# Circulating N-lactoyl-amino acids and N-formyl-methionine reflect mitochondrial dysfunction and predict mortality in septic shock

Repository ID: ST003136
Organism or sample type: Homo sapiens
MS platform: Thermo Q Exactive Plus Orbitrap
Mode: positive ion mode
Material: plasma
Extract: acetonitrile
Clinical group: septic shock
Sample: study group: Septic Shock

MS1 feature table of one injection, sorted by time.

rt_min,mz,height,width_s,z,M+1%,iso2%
2.32,85.028,5.0e4,21,-,-,-
2.34,183.113,9.1e5,12,1,9,-
2.34,218.150,8.9e5,11,1,10,-
2.34,263.075,3.5e5,13,-,-,-
2.34,333.051,2.6e5,16,1,13,-
2.34,259.177,1.4e5,11,-,-,-
2.34,124.076,9.6e4,12,-,-,-
2.34,108.044,9.4e4,11,-,-,-
2.34,391.136,8.8e4,18,-,-,-
2.34,276.199,6.0e4,19,-,-,-
2.34,305.186,5.9e4,20,-,-,-
2.36,116.071,9.4e5,18,1,5,-
2.36,518.322,9.3e5,21,1,25,-
2.36,268.191,2.2e5,17,-,-,-
2.36,534.295,1.6e5,25,-,-,-
2.36,313.085,1.4e5,19,-,-,-
2.36,127.087,1.4e5,14,-,-,-
2.36,279.170,1.3e5,19,-,-,-
2.36,103.039,9.6e4,14,-,-,-
2.36,176.071,9.3e4,17,-,-,-
2.36,98.096,6.6e4,11,-,-,-
2.36,94.065,6.5e4,13,-,-,-
2.36,143.082,5.1e4,16,-,-,-
2.38,175.048,6.3e5,10,1,6,-
2.38,195.138,4.1e5,23,-,-,-
2.38,151.062,3.7e5,12,-,-,-
2.38,500.087,3.3e5,26,-,-,-
2.38,177.112,2.7e5,14,-,-,-
2.38,454.293,2.4e5,28,-,-,-
2.38,338.232,2.3e5,25,-,-,-
2.38,386.181,2.0e5,29,-,-,-
2.38,502.084,1.9e5,31,-,-,-
2.38,309.026,1.8e5,38,-,-,-
2.38,238.107,1.8e5,17,-,-,-
2.38,148.097,1.2e5,10,-,-,-
2.38,111.044,1.1e5,17,-,-,-
2.38,162.055,1.1e5,16,-,-,-
2.38,252.157,1.1e5,17,-,-,-
2.38,412.306,6.4e4,25,-,-,-
2.38,168.113,6.2e4,12,-,-,-
2.38,503.295,6.1e4,14,-,-,-
2.38,102.055,6.0e4,57,-,-,-
2.38,284.113,5.0e4,14,-,-,-
2.38,174.055,4.9e4,10,-,-,-
2.38,235.174,4.8e4,10,-,-,-
2.38,197.001,4.8e4,5,-,-,-
2.40,194.081,1.8e5,14,-,-,-
2.40,119.086,1.1e5,22,-,-,-
2.40,134.081,9.4e4,10,-,-,-
2.40,273.059,8.5e4,12,-,-,-
2.40,144.982,8.3e4,58,-,-,-
2.40,178.086,7.3e4,12,-,-,-
2.40,270.043,6.9e4,15,-,-,-
2.40,147.077,5.3e4,11,-,-,-
2.40,115.087,4.9e4,10,-,-,-
2.40,218.175,4.7e4,12,-,-,-
2.42,129.066,2.5e5,9,-,-,-
2.42,84.044,1.4e5,60,-,-,-
2.42,112.051,1.3e5,10,-,-,-
2.42,251.077,1.2e5,9,-,-,-
2.42,182.079,1.2e5,12,-,-,-
2.42,95.024,1.2e5,10,-,-,-
2.42,137.046,1.0e5,10,-,-,-
2.42,157.097,8.6e4,10,-,-,-
2.42,493.168,7.7e4,28,-,-,-
2.42,247.008,5.5e4,16,-,-,-
2.44,104.992,1.4e5,11,-,-,-
2.44,199.094,1.3e5,10,-,-,-
2.44,128.071,1.1e5,29,-,-,-
2.44,175.112,6.4e4,32,-,-,-
2.44,294.170,6.1e4,21,-,-,-
2.47,293.036,9.3e5,15,1,11,32
2.47,145.097,3.7e5,10,-,-,-
2.47,109.032,2.1e5,6,-,-,-
2.47,141.004,6.0e4,9,-,-,-
2.49,302.233,3.4e5,22,-,-,-
2.49,550.108,1.1e5,22,1,31,-
2.49,328.187,9.0e4,15,-,-,-
2.49,895.715,5.0e4,31,-,-,-
2.51,167.079,7.8e5,6,1,6,-
2.51,96.044,4.6e5,14,1,6,-
2.51,213.079,1.7e5,14,-,-,-
2.51,386.290,1.3e5,32,1,24,-
2.51,272.186,6.0e4,32,-,-,-
2.51,215.076,5.6e4,12,-,-,-
2.53,183.053,5.6e4,9,-,-,-
2.55,155.154,5.4e4,23,-,-,-
2.55,349.183,5.3e4,12,-,-,-
2.55,162.986,4.7e4,10,-,-,-
2.57,283.140,5.0e4,12,-,-,-
2.59,388.306,5.2e4,27,-,-,-
2.61,102.066,6.1e5,12,1,4,-
2.61,122.069,8.2e4,9,-,-,-
2.63,312.217,9.7e5,20,1,18,-
2.63,188.014,1.6e5,9,-,-,-
2.63,90.037,8.6e4,14,-,-,-
2.63,113.071,8.0e4,14,-,-,-
2.63,330.228,7.4e4,21,-,-,-
2.63,107.967,7.0e4,12,-,-,-
2.63,303.236,5.9e4,21,-,-,-
2.63,234.043,4.5e4,11,-,-,-
2.65,86.060,1.0e6,14,1,5,-
2.65,150.058,1.0e6,9,-,-,-
2.65,238.141,3.0e5,17,-,-,-
2.65,199.083,2.5e5,12,1,7,-
2.65,180.088,1.3e5,11,-,-,-
2.65,384.274,1.2e5,30,1,27,-
2.65,221.065,1.1e5,14,-,-,-
2.65,336.217,9.8e4,21,1,23,-
2.65,374.196,9.0e4,15,-,-,-
2.65,208.112,7.2e4,11,-,-,-
2.65,132.048,6.7e4,12,-,-,-
2.65,881.755,6.1e4,51,-,-,-
2.65,657.083,5.8e4,37,1,34,-
2.65,310.156,5.0e4,14,-,-,-
2.65,152.054,4.9e4,11,-,-,-
2.65,108.048,4.7e4,11,-,-,-
2.67,167.093,7.7e5,6,-,-,-
2.67,211.119,3.2e5,12,1,10,-
2.67,171.088,5.5e4,12,-,-,-
2.69,128.082,4.9e5,4,-,-,-
2.71,116.071,6.0e5,14,1,6,-
2.71,85.028,1.3e5,10,-,-,-
2.71,290.230,7.9e4,20,-,-,-
2.73,198.149,2.6e5,19,1,12,-
2.73,300.217,2.4e5,18,-,-,-
2.73,267.078,1.8e5,12,-,-,-
2.73,171.113,1.7e5,14,-,-,-
2.73,356.243,1.3e5,41,-,-,-
2.73,310.187,5.0e4,20,-,-,-
2.73,291.214,5.0e4,20,-,-,-
2.73,216.134,4.6e4,9,-,-,-
2.75,142.061,3.5e5,12,1,6,-
2.75,358.259,3.1e5,26,1,22,-
2.75,450.321,2.0e5,32,-,-,-
2.75,158.081,1.9e5,11,-,-,-
2.75,245.096,1.3e5,14,1,17,-
2.75,168.096,6.6e4,12,-,-,-
2.78,129.102,1.2e5,12,-,-,-
2.78,414.300,8.3e4,32,-,-,-
2.78,199.108,6.8e4,15,-,-,-
2.78,535.215,6.6e4,36,-,-,-
2.80,140.082,7.7e5,7,-,-,-
2.80,271.165,5.7e5,28,1,15,-
2.80,235.119,4.5e5,14,1,12,-
2.80,146.081,2.1e5,11,-,-,-
2.80,216.160,1.5e5,19,1,13,-
2.80,432.311,1.3e5,32,1,37,-
2.80,807.278,1.3e5,16,1,38,-
2.80,248.168,1.2e5,20,1,15,-
2.80,101.107,9.8e4,10,-,-,-
2.80,785.297,9.6e4,14,1,43,-
2.80,212.103,9.0e4,11,-,-,-
2.80,495.222,9.0e4,33,-,-,-
2.80,823.252,4.8e4,15,-,-,-
2.82,167.074,1.4e5,10,-,-,-
2.82,85.028,1.4e5,12,-,-,-
2.82,189.056,5.6e4,11,-,-,-
2.84,291.223,1.3e5,20,-,-,-
2.86,132.987,1.9e5,10,-,-,-
2.86,135.997,8.6e4,9,-,-,-
2.86,131.045,6.0e4,12,-,-,-
2.88,293.147,9.4e5,24,1,13,-
2.88,140.082,9.4e5,7,1,6,-
2.88,522.077,2.9e5,17,-,-,-
2.88,360.274,1.7e5,23,1,20,-
2.88,309.121,1.5e5,24,-,-,-
2.88,198.062,1.2e5,12,-,-,-
2.88,234.085,9.9e4,20,-,-,-
2.88,314.171,8.9e4,12,-,-,-
2.88,305.110,7.5e4,16,-,-,-
2.88,647.974,6.9e4,20,-,-,-
2.88,183.074,6.6e4,7,-,-,-
2.88,585.267,5.9e4,20,-,-,-
2.90,154.061,4.1e5,4,-,-,-
2.92,202.047,7.0e4,13,-,-,-
2.92,181.069,6.3e4,19,-,-,-
2.94,145.076,8.6e4,16,-,-,-
2.94,100.039,6.1e4,15,-,-,-
2.94,472.218,5.9e4,16,-,-,-
2.94,194.085,5.3e4,11,-,-,-
2.96,194.130,9.0e4,24,-,-,-
2.96,523.081,7.3e4,17,-,-,-
2.98,105.034,5.0e5,21,-,-,-
2.98,248.059,4.0e5,12,1,9,-
2.98,86.060,3.6e5,11,-,-,-
2.98,270.041,3.3e5,10,1,9,-
2.98,166.072,2.3e5,11,-,-,-
2.98,153.041,2.3e5,7,-,-,-
2.98,197.084,1.7e5,10,-,-,-
2.98,143.082,1.7e5,13,-,-,-
2.98,477.173,1.7e5,13,1,26,-
2.98,291.070,1.6e5,9,-,-,-
2.98,269.088,1.2e5,11,-,-,-
2.98,120.044,1.0e5,13,-,-,-
2.98,281.106,9.9e4,13,-,-,-
2.98,425.121,9.8e4,12,1,24,-
2.98,387.165,9.1e4,18,-,-,-
2.98,263.089,8.9e4,13,-,-,-
2.98,763.314,7.0e4,11,1,49,-
2.98,215.070,6.6e4,9,-,-,-
2.98,187.108,6.4e4,11,-,-,-
2.98,507.058,5.7e4,23,-,-,-
2.98,377.157,5.3e4,10,-,-,-
2.98,232.981,5.0e4,15,-,-,-
3.00,122.081,8.4e5,18,1,4,-
3.00,409.147,7.5e5,11,1,22,-
3.00,112.051,6.4e5,10,1,5,-
3.00,567.167,6.2e5,13,1,29,6
3.00,180.066,5.9e5,22,-,-,-
3.00,431.108,3.7e5,15,1,23,5
3.00,190.050,3.6e5,22,1,10,-
3.00,472.303,2.2e5,12,1,28,-
3.00,141.139,2.2e5,8,-,-,-
3.00,188.054,1.4e5,11,-,-,-
3.00,369.154,1.3e5,15,-,-,-
3.00,195.076,1.2e5,13,-,-,-
3.00,165.091,1.0e5,18,-,-,-
3.00,281.147,1.0e5,11,-,-,-
3.00,335.067,9.8e4,17,-,-,-
3.00,423.105,9.7e4,11,-,-,-
3.00,404.191,9.7e4,19,-,-,-
3.00,245.186,9.5e4,18,-,-,-
3.00,219.066,9.0e4,11,-,-,-
3.00,494.046,8.4e4,13,-,-,-
3.00,330.098,8.3e4,16,-,-,-
3.00,583.141,8.1e4,13,1,28,-
3.00,289.071,8.1e4,15,-,-,-
3.00,451.325,6.6e4,32,-,-,-
3.00,179.074,6.4e4,17,-,-,-
3.00,259.165,6.3e4,15,-,-,-
3.00,185.092,5.7e4,10,-,-,-
3.00,431.128,5.6e4,13,-,-,-
3.00,245.092,5.3e4,18,-,-,-
3.00,243.134,5.1e4,21,-,-,-
3.00,152.059,5.0e4,10,-,-,-
3.00,263.056,5.0e4,12,-,-,-
3.00,156.077,4.8e4,18,-,-,-
3.00,110.071,4.8e4,35,-,-,-
3.02,321.059,8.7e5,11,1,13,8
3.02,407.131,6.7e5,12,1,19,-
3.02,341.157,4.7e5,10,1,15,-
3.02,479.229,1.6e5,22,1,31,-
3.02,430.162,1.0e5,17,-,-,-
3.02,176.043,9.3e4,11,-,-,-
3.02,655.199,8.2e4,16,1,38,-
3.02,173.043,7.9e4,10,-,-,-
3.02,101.071,7.9e4,51,-,-,-
3.02,376.062,7.6e4,16,-,-,-
3.02,222.112,7.5e4,19,-,-,-
3.02,344.156,6.8e4,10,-,-,-
3.02,312.126,6.4e4,16,-,-,-
3.02,590.181,5.7e4,8,-,-,-
3.02,313.085,5.3e4,18,-,-,-
3.02,315.087,5.1e4,17,-,-,-
3.02,587.182,4.7e4,7,-,-,-
3.02,204.102,4.6e4,5,-,-,-
3.04,137.071,4.4e5,23,1,8,-
3.04,359.124,2.6e5,17,1,14,-
3.04,218.048,2.0e5,11,-,-,-
3.04,136.062,1.7e5,11,-,-,-
3.04,386.124,1.2e5,22,-,-,-
3.04,288.087,1.0e5,17,-,-,-
3.04,214.069,9.1e4,8,-,-,-
3.04,162.058,8.7e4,27,-,-,-
3.04,265.116,8.7e4,42,-,-,-
3.04,174.076,6.3e4,11,-,-,-
3.04,334.137,6.0e4,17,-,-,-
3.04,582.246,5.2e4,17,-,-,-
3.04,291.132,4.7e4,12,-,-,-
3.06,295.105,3.2e5,7,-,-,-
3.06,199.001,1.6e5,28,-,-,-
3.06,424.212,1.3e5,13,1,32,-
3.06,261.094,1.3e5,8,-,-,-
3.06,175.054,1.1e5,11,-,-,-
3.06,404.148,9.0e4,14,-,-,-
3.06,528.316,8.3e4,11,-,-,-
3.06,533.272,7.8e4,8,-,-,-
3.06,200.997,6.9e4,19,-,-,-
3.06,130.050,6.3e4,16,-,-,-
3.06,197.005,5.8e4,15,-,-,-
3.06,375.098,5.4e4,44,-,-,-
3.06,457.161,4.8e4,22,-,-,-
3.08,299.237,5.7e4,10,-,-,-
3.10,305.197,6.8e5,7,1,16,-
3.10,200.054,3.9e5,6,-,-,-
3.10,441.124,2.7e5,6,-,-,-
3.10,311.131,2.3e5,8,1,18,27
3.10,269.126,2.2e5,7,-,-,-
3.10,308.183,2.2e5,7,-,-,-
3.10,160.025,2.1e5,5,-,-,-
3.10,286.218,1.7e5,11,-,-,-
3.10,415.170,1.3e5,5,-,-,-
3.10,174.103,9.5e4,7,-,-,-
3.10,422.159,9.2e4,10,-,-,-
3.10,188.092,5.7e4,10,-,-,-
3.10,184.133,5.1e4,8,-,-,-
3.12,115.069,2.4e5,4,-,-,-
3.12,224.029,2.0e5,19,-,-,-
3.12,75.055,1.8e5,27,-,-,-
3.12,104.992,1.7e5,12,-,-,-
3.12,182.104,1.7e5,5,-,-,-
3.12,286.215,1.1e5,8,-,-,-
3.12,110.035,6.6e4,10,-,-,-
3.12,429.113,6.3e4,13,-,-,-
3.12,130.065,6.3e4,10,-,-,-
3.14,138.043,5.5e5,6,-,-,-
3.14,273.084,3.5e5,5,-,-,-
3.14,181.010,2.3e5,5,-,-,-
3.14,118.065,1.7e5,21,-,-,-
3.14,226.069,1.7e5,6,-,-,-
3.14,127.123,1.6e5,5,-,-,-
3.14,85.028,1.2e5,11,-,-,-
3.14,119.035,7.1e4,4,-,-,-
3.14,267.009,5.8e4,17,-,-,-
3.14,402.285,5.0e4,7,-,-,-
3.16,272.086,4.0e5,5,-,-,-
3.16,80.049,3.8e5,16,-,-,-
3.16,96.922,1.8e5,5,-,-,-
3.16,111.055,9.8e4,16,-,-,-
3.18,113.034,6.7e5,6,-,-,-
3.18,257.113,6.7e5,11,-,-,-
3.18,80.948,4.8e5,7,-,-,-
3.18,396.162,4.2e5,6,-,-,-
3.18,186.076,2.8e5,6,-,-,-
3.18,86.070,1.8e5,13,-,-,-
3.18,82.945,1.7e5,18,-,-,-
3.18,308.070,1.2e5,6,-,-,-
3.18,230.140,1.1e5,37,-,-,-
3.18,248.141,8.4e4,10,-,-,-
3.20,332.243,1.1e6,13,1,20,-
3.20,370.172,1.1e6,8,-,-,-
3.20,152.022,9.4e5,9,-,-,-
3.20,370.208,8.2e5,13,-,-,-
3.20,360.203,5.8e5,7,-,-,-
3.20,274.201,3.8e5,14,-,-,-
3.20,256.300,2.0e5,18,-,-,-
3.20,376.029,8.9e4,6,-,-,-
3.22,227.164,2.0e5,8,-,-,-
3.22,354.046,1.2e5,8,-,-,-
3.24,307.065,7.6e5,7,-,-,-
3.24,420.124,2.2e5,6,-,-,-
3.24,177.074,2.2e5,8,-,-,-
3.24,309.062,2.1e5,6,-,-,-
3.24,71.048,1.4e5,12,-,-,-
3.26,371.167,4.7e5,9,-,-,-
3.26,258.108,3.3e5,8,-,-,-
3.26,213.134,2.8e5,9,-,-,-
3.26,302.196,2.6e5,8,-,-,-
3.26,155.093,2.3e5,12,-,-,-
3.26,170.092,1.9e5,15,-,-,-
3.26,285.189,1.6e5,16,-,-,-
3.26,84.054,8.6e4,9,-,-,-
3.28,339.141,4.9e5,10,-,-,-
3.28,300.155,3.4e5,9,-,-,-
3.28,74.060,1.7e5,46,-,-,-
3.28,498.208,1.1e5,8,-,-,-
3.28,102.066,7.9e4,13,-,-,-
3.30,99.043,3.9e5,12,-,-,-
3.30,112.050,3.5e5,14,-,-,-
3.30,227.009,2.3e5,10,-,-,-
3.30,227.086,2.2e5,12,-,-,-
3.30,210.120,1.4e5,14,-,-,-
3.30,506.281,1.3e5,7,-,-,-
3.32,191.107,5.5e5,25,-,-,-
3.32,385.149,5.4e5,24,1,17,-
3.32,279.131,5.4e5,7,-,-,-
3.32,209.117,5.3e5,26,-,-,-
3.32,113.405,4.5e5,10,-,-,-
3.32,330.227,4.5e5,11,-,-,-
3.32,114.733,4.5e5,10,-,-,-
3.32,179.107,2.2e5,6,-,-,-
3.32,402.176,1.6e5,26,-,-,-
3.32,371.212,1.3e5,14,-,-,-
3.34,284.185,8.5e5,16,-,-,-
3.34,86.071,4.9e5,12,-,-,-
3.34,153.041,4.5e5,9,-,-,-
3.34,226.082,2.2e5,13,-,-,-
3.34,72.044,9.4e4,6,-,-,-
3.36,285.083,5.5e5,11,-,-,-
3.36,904.935,5.1e5,7,1,37,-
3.36,356.192,3.5e5,7,-,-,-
3.36,255.145,2.8e5,6,-,-,-
3.36,79.449,9.7e4,5,-,-,-
3.37,79.228,1.0e5,8,-,-,-
3.37,167.070,9.7e4,5,-,-,-
3.37,79.671,5.3e4,5,-,-,-
3.39,312.130,1.0e6,10,1,13,-
3.39,808.903,9.0e5,8,1,19,-
3.39,272.186,7.2e5,11,1,19,-
3.39,180.088,3.6e5,10,-,-,-
3.39,96.044,2.5e5,7,-,-,-
3.39,792.879,1.8e5,7,-,-,-
3.39,269.074,1.2e5,6,-,-,-
3.39,220.137,1.2e5,6,-,-,-
3.39,210.134,7.2e4,7,-,-,-
3.43,229.082,3.9e5,9,-,-,-
3.43,157.061,2.2e5,10,-,-,-
3.43,133.050,2.2e5,7,-,-,-
3.43,328.212,2.2e5,11,-,-,-
